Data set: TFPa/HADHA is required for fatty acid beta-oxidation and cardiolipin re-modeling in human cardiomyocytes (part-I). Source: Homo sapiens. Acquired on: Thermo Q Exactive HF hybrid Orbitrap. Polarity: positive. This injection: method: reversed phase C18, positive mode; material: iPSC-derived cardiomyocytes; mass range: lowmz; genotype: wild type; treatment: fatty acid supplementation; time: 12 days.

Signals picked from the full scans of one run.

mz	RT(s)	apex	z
794.7738	695	8.3e5	1
447.3469	695	6.1e5	-
752.7237	695	5.7e5	1
214.1053	695	4.3e5	-
260.2455	696	4.6e5	-
121.1012	696	4.4e5	-
187.1481	696	2.4e5	-
257.2263	696	2.4e6	1
203.1794	696	2.3e6	1
707.6708	696	2.1e6	1
287.2733	696	2.1e6	-
149.1325	696	2.1e6	-
189.1637	696	2.0e6	1
181.1759	696	1.6e6	2
219.2107	696	1.5e6	1
181.4215	696	1.5e6	-
133.1011	696	1.5e6	-
229.1951	696	1.4e6	-
313.2889	696	1.3e6	-
233.2264	696	1.2e6	-
217.1950	696	1.2e6	-
273.2576	696	1.1e6	-
751.7070	696	1.0e6	-
285.2576	696	1.0e6	1
181.4266	696	9.4e5	-
725.6244	696	8.9e5	-
301.2887	696	8.3e5	-
201.1637	696	7.7e5	-
299.2732	696	7.1e5	-
163.1481	696	7.0e5	-
145.1012	696	6.6e5	-
271.2419	696	5.8e5	-
159.1167	696	5.1e5	-
367.3368	696	4.2e5	-
165.1639	696	3.3e5	-
1037.9287	696	2.9e5	-
207.2107	696	2.5e5	-
123.1169	696	1.9e5	-
386.3777	697	2.5e6	1
890.8533	697	2.3e6	1
215.1794	697	1.3e6	-
247.2420	697	1.2e6	-
205.1951	697	1.2e6	-
745.6262	697	7.9e5	-
371.3069	697	7.5e5	-
847.8099	697	6.3e5	-
737.6954	697	5.9e5	-
821.7962	697	5.9e5	-
131.0855	697	3.1e5	-
205.0803	697	2.6e5	-
173.1327	697	2.0e5	-
304.2109	697	7.0e5	-
563.5395	697	2.7e5	-
591.5708	697	2.0e6	1
259.2420	697	1.8e6	-
367.4038	697	1.2e6	-
870.7959	697	8.8e5	-
188.0546	697	6.9e5	-
378.1724	697	6.5e5	-
245.2264	697	6.5e5	-
360.8355	697	6.3e5	-
261.2577	697	5.5e5	-
537.5242	697	5.3e5	-
179.1793	697	4.8e5	-
750.7109	697	4.7e5	-
193.1951	697	4.6e5	-
241.1952	697	4.4e5	-
274.2609	697	2.7e5	-
577.5188	697	2.6e5	-
934.9156	699	8.8e5	1
908.9003	699	7.6e5	1
808.7894	699	5.8e5	1
867.8488	699	4.9e5	-
848.8143	699	3.3e5	-
922.9151	699	2.5e5	-
1036.9258	700	5.5e5	-
948.9312	700	3.2e5	-
915.8558	700	2.5e5	-
869.7931	700	1.5e6	-
843.7770	700	7.4e5	1
916.8683	700	4.9e5	-
895.8078	700	3.4e5	1
914.8534	700	2.6e5	-
940.8688	700	2.4e5	-
871.7983	700	2.3e5	-
776.7287	700	3.3e5	-
214.0695	700	3.0e5	-
941.8718	700	2.3e5	-
194.1174	700	1.8e5	-
226.9513	702	4.0e5	-
130.1636	702	2.9e5	-
124.0869	702	2.6e5	-
216.9228	703	4.8e5	-
130.1527	703	2.6e5	-
186.0536	703	1.8e5	-
317.1148	703	5.2e5	-
324.2169	703	9.3e5	1
214.0801	703	9.3e5	-
947.8388	703	1.8e5	-
130.1613	704	7.8e5	-
135.0838	704	6.3e5	-
214.9532	704	2.4e5	-
130.1533	704	2.8e5	-
124.0870	704	2.6e5	-
350.2543	704	2.1e5	-
794.7976	705	5.9e5	1
942.8850	705	3.6e5	-
218.9199	705	2.0e5	-
799.7510	705	1.8e5	-
921.8231	705	1.8e5	1
383.3673	705	5.3e5	-
917.8720	705	2.6e5	1
414.2697	706	8.1e5	-
579.2927	706	2.8e5	1
436.3421	706	2.6e5	1
198.8622	706	1.8e5	-
986.9106	707	1.9e6	1
965.8509	707	8.1e5	1
939.8350	707	7.2e5	1
991.8661	707	5.1e5	1
1030.9722	707	3.5e5	1
943.8877	707	3.2e5	-
1005.9609	707	2.6e5	-
230.1402	707	2.5e5	-
1056.9882	707	2.3e5	1
1044.9883	707	2.0e5	1
908.8640	707	1.6e6	1
303.1468	707	2.6e5	-
206.8939	708	1.9e5	-
214.1016	708	9.3e5	-
910.8703	708	3.3e5	-
978.9416	708	2.5e5	1
304.2109	708	2.3e5	-
913.8190	709	4.0e5	1
1004.9573	709	3.6e5	-
1018.9725	709	2.2e5	-
187.0575	709	5.3e5	-
198.1767	709	2.5e5	-
213.2320	709	2.3e5	-
217.9677	710	2.0e5	-
130.1533	710	3.1e5	-
142.0040	710	2.2e5	-
214.1486	710	1.9e5	-
890.8522	711	2.2e5	-
429.2403	711	1.8e5	-
302.1445	711	2.2e6	-
1012.9258	712	5.4e5	1
190.0499	712	2.0e5	-
1064.9564	712	1.9e5	-
808.8121	712	1.2e6	1
247.1666	712	3.2e5	-
813.7671	712	2.9e5	1
339.2362	712	2.3e5	-
537.3946	712	1.8e5	-
149.0164	712	3.3e5	-
1038.9422	713	3.8e5	1
196.8653	713	1.9e5	-
919.8873	713	4.2e5	1
918.8852	713	4.1e5	-
962.9463	713	2.1e5	1
892.8692	714	1.1e6	1
871.8098	714	7.5e5	1
593.5868	714	5.5e5	1
897.8240	714	5.0e5	1
936.9317	714	4.7e5	1
149.0305	714	3.2e5	-
944.8987	714	2.2e5	1
866.8539	714	1.8e6	1
565.5556	714	3.5e5	-
214.1088	714	2.3e5	-
186.0539	714	1.8e5	-
130.1613	715	8.4e5	-
146.0635	715	1.8e5	-
224.2007	715	2.2e5	-
359.0998	715	1.9e5	-
752.7280	716	9.0e5	1
757.6829	716	2.1e5	-
279.1822	716	2.0e5	-
663.4538	716	3.3e5	-
214.9533	717	1.8e5	-
970.9149	717	1.8e5	1
158.1539	717	2.5e5	-
822.8276	718	1.0e6	1
1014.9426	718	9.2e5	1
256.8206	718	3.5e5	-
750.5577	718	3.3e5	-
827.7831	718	2.2e5	1
856.7900	718	2.1e5	-
1019.8954	718	2.0e5	-
993.8814	718	4.0e5	1
153.1387	718	2.6e5	-
962.9112	719	2.3e6	1
988.9270	719	2.1e6	1
936.8957	719	1.3e6	1
967.8658	719	4.7e5	1
1032.9874	719	3.0e5	1
1059.0040	719	2.9e5	1
1073.0181	719	2.1e5	-
1047.0029	719	1.9e5	1
1006.9721	719	1.8e5	1
